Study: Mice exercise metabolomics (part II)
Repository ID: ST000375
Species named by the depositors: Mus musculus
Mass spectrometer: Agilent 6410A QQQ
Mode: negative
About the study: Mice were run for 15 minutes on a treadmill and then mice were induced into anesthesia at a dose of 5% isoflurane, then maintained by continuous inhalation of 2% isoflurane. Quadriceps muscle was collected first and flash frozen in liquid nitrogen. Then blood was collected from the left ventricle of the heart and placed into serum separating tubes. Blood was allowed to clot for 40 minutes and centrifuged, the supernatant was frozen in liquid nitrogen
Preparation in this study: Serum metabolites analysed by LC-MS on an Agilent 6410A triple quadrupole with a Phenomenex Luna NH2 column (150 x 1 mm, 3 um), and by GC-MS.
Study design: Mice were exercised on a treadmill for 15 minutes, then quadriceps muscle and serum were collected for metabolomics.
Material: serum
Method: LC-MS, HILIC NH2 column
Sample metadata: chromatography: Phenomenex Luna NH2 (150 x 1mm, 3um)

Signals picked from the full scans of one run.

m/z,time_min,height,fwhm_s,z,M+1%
285.104,0.58,3.1e3,6,-,-
176.047,0.75,2.3e3,49,-,-
288.910,0.85,2.5e3,52,-,-
805.984,1.10,1.3e4,4,1,7
996.010,1.10,1.2e4,5,1,23
119.036,1.10,8.7e3,4,-,-
1040.037,1.10,2.8e3,4,1,26
261.058,1.22,3.6e3,59,-,-
286.919,1.40,4.5e3,4,-,-
285.109,1.40,3.5e3,4,1,24
283.273,1.40,3.0e3,4,-,-
232.932,1.42,6.2e3,4,-,-
232.927,1.48,6.0e3,16,-,-
172.960,1.52,4.2e3,16,-,-
285.103,1.55,3.0e3,22,-,-
207.071,1.58,1.3e4,16,1,16
599.529,1.60,4.9e3,9,1,44
571.498,1.60,3.7e3,8,1,42
336.328,1.63,1.1e4,7,1,22
242.177,1.63,9.3e3,8,-,-
157.125,1.63,7.0e3,11,1,13
402.316,1.63,6.5e3,7,1,31
426.360,1.63,5.0e3,7,1,33
372.305,1.63,2.7e3,8,-,-
417.323,1.65,8.3e3,7,1,28
393.279,1.65,5.6e3,7,1,21
255.235,1.67,7.2e3,29,-,-
59.016,1.67,4.2e3,9,-,-
389.292,1.67,2.6e3,6,1,25
388.136,1.75,2.8e3,11,-,-
175.046,1.77,1.8e4,23,1,15
339.039,1.77,3.6e3,8,1,16
331.108,1.77,3.6e3,10,-,-
345.094,1.78,5.3e3,10,1,23
210.935,1.78,4.7e3,21,-,-
195.816,1.78,2.9e3,6,-,-
247.046,1.80,2.9e4,6,-,-
249.042,1.80,1.1e4,10,1,12
274.055,1.80,5.3e3,11,-,-
288.914,1.80,2.6e3,10,-,-
276.055,1.80,2.3e3,11,-,-
325.023,1.82,6.0e3,13,-,-
197.812,1.82,4.1e3,6,-,-
154.952,1.82,3.1e3,13,-,-
327.021,1.82,2.6e3,12,-,-
232.929,1.83,9.1e3,6,-,-
134.898,1.83,5.3e3,9,-,-
210.933,1.85,5.4e3,12,1,10
141.020,1.85,2.7e3,18,-,-
162.843,1.85,2.5e3,15,-,-
286.913,1.88,5.1e3,8,-,-
162.840,1.88,2.7e3,19,-,-
160.843,1.88,2.5e3,23,-,-
966.001,1.90,8.1e3,23,-,-
232.926,1.90,7.5e3,9,-,-
195.811,1.90,3.7e3,29,-,-
288.910,1.92,2.4e3,10,-,-
487.284,1.92,2.3e3,18,-,-
403.317,1.95,2.7e3,18,-,-
602.530,1.95,2.7e3,15,1,22
599.530,1.97,1.7e4,16,1,42
571.498,1.97,1.0e4,15,1,43
627.560,1.97,8.0e3,16,1,41
621.321,1.97,3.2e3,17,1,43
59.016,1.98,5.5e3,22,-,-
404.310,1.98,3.8e3,21,-,-
402.315,2.00,9.0e3,18,-,-
417.322,2.00,7.5e3,26,1,28
426.359,2.00,4.9e3,26,1,26
242.178,2.02,8.6e3,17,1,15
393.278,2.02,7.4e3,20,1,27
372.304,2.02,2.9e3,19,1,31
157.124,2.03,7.1e3,43,1,12
366.339,2.03,3.2e3,13,1,29
389.291,2.03,2.4e3,25,-,-
336.328,2.05,3.8e4,13,1,26
283.265,2.08,9.2e3,26,1,20
563.553,2.10,2.5e3,14,-,-
197.809,2.17,4.4e3,28,-,-
805.986,2.42,4.7e3,170,1,20
115.077,2.42,2.8e3,57,-,-
136.892,2.45,2.5e3,22,-,-
955.974,2.47,6.4e4,16,1,20
978.979,2.47,7.3e3,23,-,-
996.012,2.47,7.3e3,39,1,23
966.999,2.47,6.9e3,20,1,25
134.895,2.47,5.8e3,32,-,-
119.036,2.47,5.3e3,21,-,-
258.922,2.47,4.5e3,123,-,-
982.993,2.47,3.3e3,21,1,24
330.919,2.47,3.2e3,61,-,-
271.158,2.48,6.0e3,5,-,-
143.108,2.48,3.0e3,111,-,-
233.155,2.50,1.8e4,4,1,18
235.182,2.50,9.4e3,5,-,-
236.179,2.50,2.3e3,5,-,-
790.540,2.57,2.3e3,6,1,56
285.100,2.67,2.6e3,10,-,-
312.909,2.78,2.5e3,105,-,-
285.101,2.85,3.6e3,72,-,-
172.959,2.95,4.4e3,106,-,-
263.055,3.00,2.4e3,106,-,-
421.227,3.05,5.7e3,8,1,26
261.058,3.05,4.8e3,104,-,-
248.973,3.30,8.6e3,84,-,-
265.148,3.32,4.2e3,11,1,15
249.037,3.35,6.8e3,95,1,13
325.185,3.35,4.5e3,10,1,25
311.170,3.43,3.0e3,11,1,20
171.139,3.53,2.4e3,147,-,-
207.070,3.55,1.3e4,103,-,-
311.296,3.55,6.9e3,12,1,27
176.046,3.63,2.4e3,94,-,-
283.266,3.73,3.6e5,12,1,19
379.252,3.73,3.5e3,13,1,27
269.250,3.85,5.7e3,14,1,22
232.925,3.87,4.3e3,102,-,-
245.044,3.90,5.3e3,53,-,-
251.097,3.92,4.0e3,11,-,-
247.042,3.93,1.5e4,93,-,-
255.234,3.98,1.7e5,15,1,17
175.044,4.00,1.7e4,94,-,-
285.102,4.03,3.4e3,38,-,-
115.077,4.07,2.5e3,58,-,-
193.055,4.12,2.4e3,89,-,-
208.935,4.15,8.2e3,104,-,-
241.218,4.17,2.5e3,20,1,25
210.933,4.20,3.9e3,104,-,-
980.017,4.27,5.5e4,106,1,22
255.240,4.32,1.9e4,6,-,-
285.109,4.32,3.5e3,6,-,-
249.044,4.33,6.1e3,6,-,-
261.064,4.33,4.0e3,6,-,-
286.918,4.35,2.6e3,5,-,-
248.979,4.37,7.3e3,5,-,-
193.061,4.37,3.0e3,6,-,-
157.131,4.37,2.8e3,5,-,-
175.051,4.38,1.6e4,6,-,-
313.225,4.38,8.1e3,6,1,25
119.035,4.43,3.3e3,223,-,-
301.218,4.45,2.5e3,19,1,29
197.808,4.48,2.5e3,11,-,-
303.234,4.50,4.4e3,12,-,-
248.974,4.55,8.0e3,223,-,-
261.058,4.63,4.7e3,223,-,-
300.206,4.63,3.0e3,17,-,-
210.933,4.65,3.8e3,16,-,-
193.056,4.65,2.5e3,40,-,-
299.203,4.70,1.2e4,17,-,-
199.172,4.73,2.4e3,29,-,-
154.948,4.77,2.6e3,204,-,-
286.913,4.93,3.1e3,42,-,-
181.016,5.02,3.2e3,19,-,-
249.038,5.18,6.6e3,137,-,-
193.057,5.18,2.4e3,23,-,-
207.071,5.20,1.3e4,137,-,-
248.045,5.27,2.3e3,181,-,-
286.913,5.38,3.2e3,25,-,-
197.809,5.58,2.8e3,211,-,-
232.926,5.72,4.8e3,223,-,-
210.933,5.87,4.4e3,204,-,-
157.124,5.93,5.0e3,161,-,-
208.936,6.13,8.5e3,221,1,9
286.913,6.40,3.7e3,153,-,-
193.055,6.47,2.7e3,73,-,-
143.109,6.52,6.9e3,17,1,10
172.959,6.52,4.4e3,221,-,-
143.109,6.80,3.0e3,48,-,-
249.038,6.87,6.2e3,87,-,-
207.071,6.92,1.3e4,85,-,-
129.093,6.97,2.3e3,16,-,-
283.265,6.98,3.6e3,77,-,-
193.055,7.08,2.8e3,80,-,-
285.102,7.10,3.8e3,223,-,-
176.046,7.17,2.5e3,223,-,-
171.140,7.32,2.4e3,188,-,-
175.045,7.33,1.8e4,223,-,-
115.078,7.37,5.8e3,11,-,-
258.922,7.40,3.2e3,80,-,-
242.177,7.55,1.3e4,10,1,20
391.285,7.67,2.3e3,11,1,34
134.896,7.68,2.5e3,204,-,-
195.812,7.97,2.4e3,161,-,-
980.016,8.08,6.3e4,222,-,-
955.972,8.08,3.3e4,223,-,-
247.042,8.08,1.5e4,221,-,-
957.970,8.08,1.1e4,222,-,-
207.071,8.22,1.1e4,164,-,-
955.972,8.23,2.8e4,227,-,-
175.045,8.38,1.5e4,183,-,-
283.265,8.52,3.4e3,54,-,-
255.234,8.53,7.4e3,212,-,-
248.974,8.83,7.7e3,267,-,-
232.927,8.88,5.3e3,40,-,-
258.920,9.10,2.9e3,9,-,-
197.809,9.16,3.2e3,82,-,-
283.265,9.21,3.4e3,94,-,-
263.055,9.33,2.3e3,155,-,-
249.039,9.36,7.8e3,182,-,-
330.920,9.43,2.7e3,29,-,-
